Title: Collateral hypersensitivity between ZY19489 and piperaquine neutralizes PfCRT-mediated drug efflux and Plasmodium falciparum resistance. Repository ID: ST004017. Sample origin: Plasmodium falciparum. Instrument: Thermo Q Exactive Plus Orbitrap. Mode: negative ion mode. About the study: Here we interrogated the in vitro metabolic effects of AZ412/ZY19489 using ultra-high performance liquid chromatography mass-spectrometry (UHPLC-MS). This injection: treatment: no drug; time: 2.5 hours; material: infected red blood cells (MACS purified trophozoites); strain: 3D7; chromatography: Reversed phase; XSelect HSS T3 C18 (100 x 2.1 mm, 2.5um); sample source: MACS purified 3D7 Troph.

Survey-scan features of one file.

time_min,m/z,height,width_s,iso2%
17.05,355.262,1.7e5,10,-
17.05,254.141,1.6e5,9,-
17.05,268.120,7.5e4,9,-
17.06,262.039,4.9e5,82,-
17.06,305.050,1.2e5,73,-
17.06,258.135,8.8e4,10,-
17.10,306.046,1.6e5,73,-
17.10,355.141,1.2e5,8,-
17.12,401.340,7.6e4,15,-
17.13,307.042,8.8e4,75,-
17.16,392.265,1.7e5,8,-
17.16,391.268,8.9e4,7,32
17.19,404.288,8.3e4,8,-
17.19,339.146,6.7e4,8,-
17.22,382.259,6.5e4,9,-
17.23,250.182,5.9e4,10,-
17.24,302.262,8.8e4,8,-
17.25,459.382,5.8e4,8,-
17.26,303.193,9.7e4,11,-
17.27,334.148,9.8e4,10,17
17.27,333.151,9.4e4,11,-
17.28,317.245,3.0e5,7,-
17.28,892.409,1.6e5,7,12
17.28,445.701,1.1e5,8,-
17.28,529.424,8.6e4,8,-
17.28,290.140,6.7e4,14,23
17.29,310.240,1.9e5,8,-
17.29,660.247,1.7e5,8,6
17.29,252.198,5.5e4,10,-
17.30,264.138,2.0e5,8,33
17.30,388.272,6.0e4,10,-
17.32,351.266,9.5e4,10,-
17.33,429.371,1.2e5,14,-
17.33,324.255,7.8e4,8,-
17.34,261.135,1.0e5,8,-
17.34,499.413,9.4e4,8,-
17.37,332.263,2.8e5,14,4
17.37,376.270,1.8e5,13,-
17.37,366.233,6.4e4,14,-
17.37,331.266,6.2e4,14,-
17.39,375.273,9.2e4,13,33
17.39,256.120,6.5e4,8,-
17.39,352.248,6.1e4,14,-
17.41,284.224,4.8e5,9,-
17.47,483.418,6.3e4,7,-
17.48,258.172,1.9e5,12,-
17.49,334.186,1.3e5,7,-
17.51,333.190,6.1e4,7,-
17.52,397.309,1.5e5,17,-
17.52,271.240,9.0e4,9,-
17.52,331.262,6.9e4,10,-
17.53,258.136,2.8e5,7,-
17.53,364.161,5.8e4,7,-
17.55,278.177,3.0e5,13,-
17.55,375.280,1.4e5,8,30
17.56,385.309,2.1e5,9,-
17.56,339.303,1.2e5,9,-
17.57,288.146,6.7e4,7,-
17.57,286.203,5.7e4,10,-
17.58,379.298,7.7e4,7,-
17.59,359.256,2.6e5,14,-
17.59,529.015,1.7e5,6,-
17.60,250.182,2.8e5,8,-
17.60,332.209,8.6e4,8,-
17.61,289.128,1.2e5,6,-
17.61,339.146,8.9e4,6,-
17.61,288.132,5.7e4,6,-
17.63,293.140,1.2e5,7,-
17.63,270.136,1.0e5,16,-
17.63,255.172,5.9e4,17,-
17.65,338.199,1.6e5,7,-
17.65,301.214,8.6e4,14,-
17.66,294.133,2.0e5,6,-
17.66,441.299,1.3e5,7,-
17.66,334.150,7.4e4,7,-
17.66,425.304,6.8e4,7,-
17.66,345.151,6.0e4,6,-
17.66,269.188,5.6e4,13,-
17.67,425.267,2.6e5,5,-
17.67,410.077,1.1e5,6,-
17.67,316.162,8.3e4,6,-
17.67,346.147,8.3e4,6,-
17.67,459.308,6.9e4,7,-
17.67,447.249,5.4e4,5,-
17.68,457.403,6.8e4,10,-
17.69,439.283,1.6e5,6,-
17.70,422.304,1.3e5,5,-
17.73,266.213,9.7e4,8,-
17.74,296.188,5.4e5,6,-
17.74,700.315,5.0e5,6,6
17.74,356.209,2.2e5,7,-
17.74,428.314,8.4e4,8,-
17.74,352.248,6.5e4,7,-
17.74,342.193,6.3e4,8,-
17.75,332.263,3.6e5,7,3
17.75,260.151,2.7e5,7,-
17.75,260.187,8.4e4,16,-
17.75,331.266,7.8e4,7,74
17.75,366.233,7.0e4,6,-
17.76,376.270,1.1e5,7,-
17.77,328.250,1.5e5,7,-
17.78,551.061,1.2e5,5,67
17.79,261.135,3.5e5,6,-
17.79,279.020,7.3e4,6,-
17.81,530.175,2.0e5,4,33
17.81,282.135,1.0e5,6,-
17.81,368.151,7.1e4,5,-
17.82,282.245,2.2e5,5,-
17.82,302.162,6.2e4,19,-
17.82,289.214,6.0e4,11,-
17.82,270.136,1.2e5,7,-
17.82,294.133,1.1e5,11,-
17.82,502.180,7.6e4,4,31
17.84,523.341,1.2e5,7,-
17.84,372.904,9.4e4,78,-
17.85,441.335,4.3e5,7,4
17.85,338.271,1.3e5,7,-
17.85,290.159,1.1e5,6,-
17.85,466.330,9.4e4,6,-
17.85,324.123,7.8e4,6,-
17.85,256.120,7.7e4,6,-
17.85,467.278,5.7e4,5,-
17.86,288.163,5.5e5,6,-
17.86,385.272,3.7e5,7,-
17.86,439.283,3.4e5,6,-
17.86,261.043,3.1e5,61,-
17.86,473.325,2.3e5,8,-
17.86,278.117,1.6e5,5,28
17.86,287.167,1.3e5,5,19
17.86,358.170,1.0e5,6,-
17.86,452.315,9.0e4,5,-
17.86,511.340,8.7e4,6,-
17.86,483.309,7.7e4,7,-
17.86,510.393,6.2e4,5,-
17.86,456.346,6.0e4,13,-
17.86,485.325,5.7e4,7,-
17.86,429.279,5.6e4,8,-
17.87,424.093,4.3e5,7,-
17.87,359.166,4.3e5,6,18
17.87,610.320,3.6e5,5,-
17.87,611.316,3.6e5,5,-
17.87,403.173,2.8e5,8,11
17.87,404.170,2.7e5,8,-
17.87,525.356,2.3e5,6,-
17.87,386.256,2.0e5,8,-
17.87,439.320,2.0e5,10,-
17.87,566.456,1.7e5,6,-
17.87,345.190,1.4e5,8,-
17.87,366.141,1.4e5,8,-
17.87,400.235,1.4e5,8,-
17.87,262.122,1.4e5,6,29
17.87,459.309,1.3e5,6,-
17.87,567.309,1.3e5,5,14
17.87,566.313,1.0e5,5,-
17.87,402.175,9.9e4,9,-
17.87,401.178,9.6e4,9,-
17.87,467.314,9.6e4,6,-
17.87,374.178,8.7e4,5,-
17.87,454.329,8.5e4,6,-
17.87,358.908,8.1e4,82,-
17.87,509.325,7.5e4,7,-
17.87,413.313,7.1e4,6,-
17.87,462.298,6.7e4,5,-
17.87,373.182,6.1e4,6,-
17.87,399.252,5.8e4,8,-
17.87,468.345,5.7e4,6,-
17.87,494.325,5.7e4,5,-
17.88,330.178,5.0e5,9,-
17.88,263.035,3.5e5,82,-
17.88,346.186,3.0e5,8,-
17.88,527.408,2.4e5,5,-
17.88,413.304,1.8e5,7,-
17.88,609.324,1.3e5,5,-
17.88,522.356,1.2e5,6,-
17.88,416.190,9.1e4,9,-
17.88,495.310,7.0e4,6,-
17.88,484.341,5.6e4,6,-
17.89,471.345,1.4e5,6,-
17.89,415.194,7.8e4,8,-
17.89,276.055,6.7e4,26,-
17.89,636.499,6.1e4,6,-
17.89,540.367,5.9e4,6,-
17.90,471.309,2.8e5,7,-
17.90,441.299,6.8e4,14,-
17.90,257.151,5.9e4,8,-
17.92,457.330,1.5e5,8,-
17.93,406.281,3.4e5,7,-
17.93,437.304,1.3e5,5,-
17.93,260.046,1.1e5,109,-
17.93,442.208,5.9e4,5,-
17.93,469.366,5.9e4,10,-
17.94,253.157,5.4e5,13,-
17.94,423.288,1.6e5,9,-
17.94,405.284,1.6e5,7,40
17.94,296.261,1.2e5,6,-
17.95,275.076,8.1e4,6,-
17.96,507.346,3.0e5,7,-
17.96,370.223,1.8e5,6,-
17.96,326.216,1.2e5,7,-
17.96,369.227,8.4e4,6,-
